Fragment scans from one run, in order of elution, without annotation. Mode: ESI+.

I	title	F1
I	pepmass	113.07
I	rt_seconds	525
#mass/charge,abundance
101.069,3
113.071,100
END

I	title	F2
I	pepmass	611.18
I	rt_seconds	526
#mass/charge,abundance
133.086,17
149.045,4
167.055,13
168.055,4
177.112,3
221.085,3
239.095,28
240.095,16
283.263,100
285.009,42
286.010,27
299.061,19
300.062,21
344.977,8
355.069,32
356.069,47
418.992,5
419.994,13
END

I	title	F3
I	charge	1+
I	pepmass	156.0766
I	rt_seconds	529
#mass/charge,abundance
110.072,100
111.092,2
112.087,3
114.067,24
114.103,3
115.106,3
138.066,2
139.074,32
139.123,4
156.079,12
END

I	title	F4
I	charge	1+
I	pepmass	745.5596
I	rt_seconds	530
#mass/charge,abundance
209.078,60
281.099,46
293.172,41
337.162,23
365.193,8
391.209,21
403.282,12
405.224,24
409.330,28
421.253,8
431.315,39
487.374,19
503.332,50
615.422,100
643.457,26
657.469,29
727.544,15
745.562,25
END

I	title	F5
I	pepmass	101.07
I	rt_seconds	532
#mass/charge,abundance
101.035,61
101.071,100
101.079,19
101.108,51
END

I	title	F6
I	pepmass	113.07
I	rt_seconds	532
#mass/charge,abundance
113.060,13
113.071,56
113.084,11
113.090,76
113.107,100
END

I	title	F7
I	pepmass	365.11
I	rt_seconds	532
#mass/charge,abundance
185.042,45
203.052,100
END

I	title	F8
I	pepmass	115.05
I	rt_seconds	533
#mass/charge,abundance
115.050,53
115.076,18
115.087,19
115.095,100
115.123,17
END

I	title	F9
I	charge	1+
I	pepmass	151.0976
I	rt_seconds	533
#mass/charge,abundance
105.070,3
107.086,12
109.065,2
109.076,8
109.101,3
110.072,51
111.079,65
123.080,2
124.087,14
133.101,3
134.071,11
151.098,100
END

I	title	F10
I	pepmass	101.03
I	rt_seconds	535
#mass/charge,abundance
101.035,60
101.071,100
101.079,19
101.108,48
END

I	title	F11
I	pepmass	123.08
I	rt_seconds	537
#mass/charge,abundance
123.067,13
123.079,100
123.092,64
123.117,10
END

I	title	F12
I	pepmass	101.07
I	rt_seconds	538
#mass/charge,abundance
101.035,64
101.071,100
101.079,15
101.108,39
END

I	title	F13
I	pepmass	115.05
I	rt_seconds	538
#mass/charge,abundance
115.050,80
115.087,30
115.095,100
115.123,6
END

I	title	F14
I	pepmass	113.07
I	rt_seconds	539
#mass/charge,abundance
113.060,13
113.071,46
113.084,12
113.090,69
113.107,100
END

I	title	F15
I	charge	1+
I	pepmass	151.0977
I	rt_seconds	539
#mass/charge,abundance
105.070,2
107.060,2
107.086,10
109.065,2
109.076,7
109.101,3
110.072,44
111.079,64
123.080,2
123.117,1
124.087,14
133.101,2
134.071,10
151.098,100
END

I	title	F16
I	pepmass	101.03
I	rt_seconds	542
#mass/charge,abundance
101.035,59
101.071,100
101.079,20
101.108,45
END

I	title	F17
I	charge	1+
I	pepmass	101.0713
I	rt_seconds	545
#mass/charge,abundance
101.035,80
101.061,14
101.071,100
101.079,22
101.108,45
END

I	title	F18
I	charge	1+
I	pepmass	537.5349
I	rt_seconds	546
#mass/charge,abundance
281.294,23
282.279,100
299.305,13
END

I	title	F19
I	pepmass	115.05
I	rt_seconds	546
#mass/charge,abundance
112.879,6
115.050,100
END

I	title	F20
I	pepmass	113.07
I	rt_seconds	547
#mass/charge,abundance
113.060,13
113.071,55
113.084,15
113.090,85
113.107,100
END

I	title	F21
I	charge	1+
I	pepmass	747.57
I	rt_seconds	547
#mass/charge,abundance
207.099,14
209.078,14
281.100,3
293.172,8
309.279,61
310.282,51
333.168,4
361.198,7
365.191,3
411.347,9
433.326,13
501.352,7
505.349,11
529.382,4
547.396,3
617.438,100
673.499,3
729.566,3
END

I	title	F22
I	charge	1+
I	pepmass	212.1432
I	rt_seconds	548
#mass/charge,abundance
120.081,32
150.064,2
181.101,26
200.056,2
212.143,100
END

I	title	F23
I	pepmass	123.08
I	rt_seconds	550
#mass/charge,abundance
123.066,15
123.079,100
123.092,73
123.117,16
END

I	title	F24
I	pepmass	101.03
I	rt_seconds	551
#mass/charge,abundance
101.035,67
101.071,100
101.079,15
101.108,38
END

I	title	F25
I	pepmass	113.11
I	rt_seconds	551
#mass/charge,abundance
110.875,2
113.107,100
END

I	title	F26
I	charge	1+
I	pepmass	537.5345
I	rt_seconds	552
#mass/charge,abundance
281.295,22
282.279,100
299.305,14
END

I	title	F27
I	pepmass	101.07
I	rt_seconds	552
#mass/charge,abundance
101.035,64
101.061,13
101.071,100
101.079,18
101.108,36
END

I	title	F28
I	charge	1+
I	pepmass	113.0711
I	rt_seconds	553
#mass/charge,abundance
113.060,13
113.071,50
113.084,12
113.090,65
113.107,100
END

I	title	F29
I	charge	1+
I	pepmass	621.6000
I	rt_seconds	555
#mass/charge,abundance
211.094,39
281.294,30
282.279,100
299.306,27
END

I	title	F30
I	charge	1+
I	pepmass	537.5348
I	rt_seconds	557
#mass/charge,abundance
281.295,23
282.279,100
299.305,13
END

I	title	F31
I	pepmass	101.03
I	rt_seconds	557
#mass/charge,abundance
101.035,66
101.071,100
101.079,18
101.108,38
END

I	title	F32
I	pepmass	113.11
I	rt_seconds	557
#mass/charge,abundance
113.060,9
113.071,46
113.084,14
113.090,68
113.107,100
END

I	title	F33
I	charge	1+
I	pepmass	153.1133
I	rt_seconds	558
#mass/charge,abundance
100.014,2
101.012,6
107.086,3
109.076,3
110.071,12
111.080,6
111.092,20
112.036,4
112.087,100
117.960,6
126.103,2
135.117,2
135.970,4
136.087,30
153.113,56
END

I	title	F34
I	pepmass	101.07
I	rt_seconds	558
#mass/charge,abundance
101.035,58
101.071,100
101.079,19
101.108,34
END

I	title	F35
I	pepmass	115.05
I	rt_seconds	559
#mass/charge,abundance
115.050,73
115.076,28
115.087,28
115.095,100
115.123,24
END

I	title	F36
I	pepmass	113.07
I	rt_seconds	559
#mass/charge,abundance
111.092,3
113.071,100
END

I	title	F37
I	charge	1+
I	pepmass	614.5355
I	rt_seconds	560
#mass/charge,abundance
109.101,15
111.117,7
123.117,10
137.133,2
183.174,8
211.206,3
309.278,100
327.253,8
341.268,9
355.284,19
369.299,20
383.312,2
397.331,8
481.423,10
509.454,13
566.371,2
END

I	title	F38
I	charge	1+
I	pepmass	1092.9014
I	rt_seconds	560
#mass/charge,abundance
117.091,11
171.014,22
197.012,21
213.007,33
214.986,21
229.001,100
232.995,7
247.011,13
254.999,10
267.090,23
281.106,22
283.086,8
297.101,7
325.077,26
433.299,9
435.279,10
601.485,69
769.668,52
END

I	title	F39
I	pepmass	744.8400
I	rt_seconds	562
#mass/charge,abundance
111.131,1
115.075,1
202.830,1
744.841,100
END

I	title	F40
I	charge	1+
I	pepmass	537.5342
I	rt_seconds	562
#mass/charge,abundance
281.294,22
282.279,100
299.305,14
END

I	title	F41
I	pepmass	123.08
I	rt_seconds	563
#mass/charge,abundance
109.649,2
123.079,100
END

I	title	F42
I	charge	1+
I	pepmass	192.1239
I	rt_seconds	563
#mass/charge,abundance
108.056,3
109.076,15
110.072,29
111.080,15
112.087,19
124.087,8
125.082,2
133.076,4
134.071,12
136.087,3
138.102,2
149.082,10
150.102,17
151.098,46
152.105,17
165.113,4
175.098,33
192.124,100
END

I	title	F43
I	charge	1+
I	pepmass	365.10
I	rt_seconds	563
#mass/charge,abundance
185.042,50
203.052,100
365.105,76
END

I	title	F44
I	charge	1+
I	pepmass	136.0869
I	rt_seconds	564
#mass/charge,abundance
109.076,31
119.061,8
121.063,3
121.088,1
126.088,1
130.102,1
136.087,100
END

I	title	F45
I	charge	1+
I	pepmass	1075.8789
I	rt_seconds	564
#mass/charge,abundance
171.014,21
197.012,15
198.991,12
213.006,25
214.986,29
229.001,100
232.996,14
240.983,11
247.013,20
254.961,18
254.998,13
267.090,16
281.105,22
283.086,11
297.100,11
325.076,14
601.484,44
769.675,22
END

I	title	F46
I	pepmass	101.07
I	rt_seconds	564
#mass/charge,abundance
101.035,67
101.071,100
101.079,22
101.108,37
END

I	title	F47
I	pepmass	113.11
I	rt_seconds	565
#mass/charge,abundance
113.060,16
113.071,56
113.084,11
113.090,76
113.108,100
END

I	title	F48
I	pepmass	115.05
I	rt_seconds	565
#mass/charge,abundance
115.050,69
115.075,29
115.087,42
115.095,100
115.123,12
END

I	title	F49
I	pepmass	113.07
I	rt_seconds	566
#mass/charge,abundance
113.060,13
113.071,54
113.084,13
113.090,77
113.107,100
END

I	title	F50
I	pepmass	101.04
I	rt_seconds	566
#mass/charge,abundance
101.035,69
101.071,100
101.079,20
101.108,36
END

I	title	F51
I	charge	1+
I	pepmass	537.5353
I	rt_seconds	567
#mass/charge,abundance
281.295,24
282.279,100
299.305,13
END

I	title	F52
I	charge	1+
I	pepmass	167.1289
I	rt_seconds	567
#mass/charge,abundance
107.086,7
109.076,34
110.084,5
111.092,8
112.087,7
121.101,7
124.087,12
125.082,100
125.973,2
126.066,6
126.103,12
138.103,7
149.023,11
150.102,56
167.129,58
END

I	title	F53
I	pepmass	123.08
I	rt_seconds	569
#mass/charge,abundance
123.079,100
123.092,81
123.117,16
END

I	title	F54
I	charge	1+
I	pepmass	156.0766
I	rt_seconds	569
#mass/charge,abundance
110.071,100
111.092,3
112.087,2
114.066,14
138.066,2
139.074,26
139.123,3
156.079,10
END

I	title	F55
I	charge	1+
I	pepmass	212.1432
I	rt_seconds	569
#mass/charge,abundance
120.081,25
180.013,2
181.101,26
195.091,2
197.132,3
212.143,100
END

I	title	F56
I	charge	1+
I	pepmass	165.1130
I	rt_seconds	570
#mass/charge,abundance
107.061,8
109.076,5
110.072,3
111.079,4
111.092,15
119.086,4
122.071,14
123.067,15
123.092,13
124.051,4
124.087,61
125.095,12
137.060,5
137.096,5
138.103,7
147.080,5
148.087,37
165.113,100
END

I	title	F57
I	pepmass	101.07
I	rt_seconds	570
#mass/charge,abundance
101.035,62
101.071,100
101.079,23
101.108,33
END

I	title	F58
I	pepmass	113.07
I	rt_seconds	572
#mass/charge,abundance
113.060,18
113.071,56
113.084,11
113.090,74
113.107,100
END

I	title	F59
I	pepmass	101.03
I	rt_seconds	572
#mass/charge,abundance
101.035,71
101.071,100
101.079,17
101.108,31
END

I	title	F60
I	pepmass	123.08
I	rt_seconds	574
#mass/charge,abundance
123.045,3
123.079,100
123.092,81
123.117,11
END

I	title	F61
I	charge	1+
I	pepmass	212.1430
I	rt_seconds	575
#mass/charge,abundance
120.081,20
170.056,3
181.101,29
197.132,3
212.143,100
END

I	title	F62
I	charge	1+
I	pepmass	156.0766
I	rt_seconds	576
#mass/charge,abundance
110.072,100
112.087,2
114.067,16
115.050,2
115.106,3
123.079,3
139.074,30
139.122,4
156.080,15
END

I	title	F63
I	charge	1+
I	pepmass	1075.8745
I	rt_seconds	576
#mass/charge,abundance
171.014,27
197.011,18
213.006,29
214.985,35
229.001,100
232.997,8
240.981,6
247.012,21
248.991,10
254.963,16
255.000,14
267.089,18
281.105,18
299.079,6
325.076,9
339.093,7
601.488,52
769.669,21
END

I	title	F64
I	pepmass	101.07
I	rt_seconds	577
#mass/charge,abundance
101.035,55
101.071,100
101.079,19
101.108,32
END

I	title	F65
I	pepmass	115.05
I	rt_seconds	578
#mass/charge,abundance
115.050,72
115.075,27
115.087,33
115.095,100
115.123,6
END

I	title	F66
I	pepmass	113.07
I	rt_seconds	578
#mass/charge,abundance
113.060,14
113.071,57
113.084,12
113.090,77
113.108,100
END

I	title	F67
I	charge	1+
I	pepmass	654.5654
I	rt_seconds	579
#mass/charge,abundance
107.086,5
109.101,28
111.117,16
121.101,15
123.117,16
135.117,16
137.132,11
149.132,8
151.148,4
211.205,23
237.222,4
247.242,5
265.252,12
355.284,100
381.299,19
383.315,17
409.331,57
549.487,47
END

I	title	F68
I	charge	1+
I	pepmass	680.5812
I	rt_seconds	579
#mass/charge,abundance
109.101,56
111.117,9
121.101,42
123.117,32
135.117,35
137.132,21
149.133,16
163.148,9
237.221,8
239.237,23
263.237,24
265.251,15
381.299,61
383.315,100
407.315,81
409.332,47
495.265,48
575.502,58
END

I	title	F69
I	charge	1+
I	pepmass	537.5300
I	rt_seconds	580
#mass/charge,abundance
281.295,22
282.279,100
299.305,13
END

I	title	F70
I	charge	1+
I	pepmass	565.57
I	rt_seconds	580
#mass/charge,abundance
281.295,21
282.279,100
299.305,11
309.326,21
310.310,96
327.336,12
END

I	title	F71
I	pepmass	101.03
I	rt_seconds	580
#mass/charge,abundance
101.035,63
101.071,100
101.079,17
101.108,43
END

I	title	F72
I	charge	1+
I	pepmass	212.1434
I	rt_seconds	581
#mass/charge,abundance
120.081,26
170.189,3
181.101,29
197.132,2
212.143,100
END

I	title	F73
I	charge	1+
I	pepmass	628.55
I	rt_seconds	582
#mass/charge,abundance
109.101,27
111.118,4
123.117,14
137.133,3
211.205,14
221.226,2
239.237,21
309.279,10
311.958,3
327.253,15
355.284,100
383.314,34
433.288,3
523.470,20
535.058,2
551.504,9
END

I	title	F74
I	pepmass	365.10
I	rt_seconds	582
#mass/charge,abundance
185.042,49
203.052,100
365.104,83
END

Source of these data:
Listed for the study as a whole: Homo sapiens, Felis catus
Acquired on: qExactive
Method: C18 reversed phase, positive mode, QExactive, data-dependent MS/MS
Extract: 70% methanol swab extract
Study: Fermentation Festival Samples GNPS
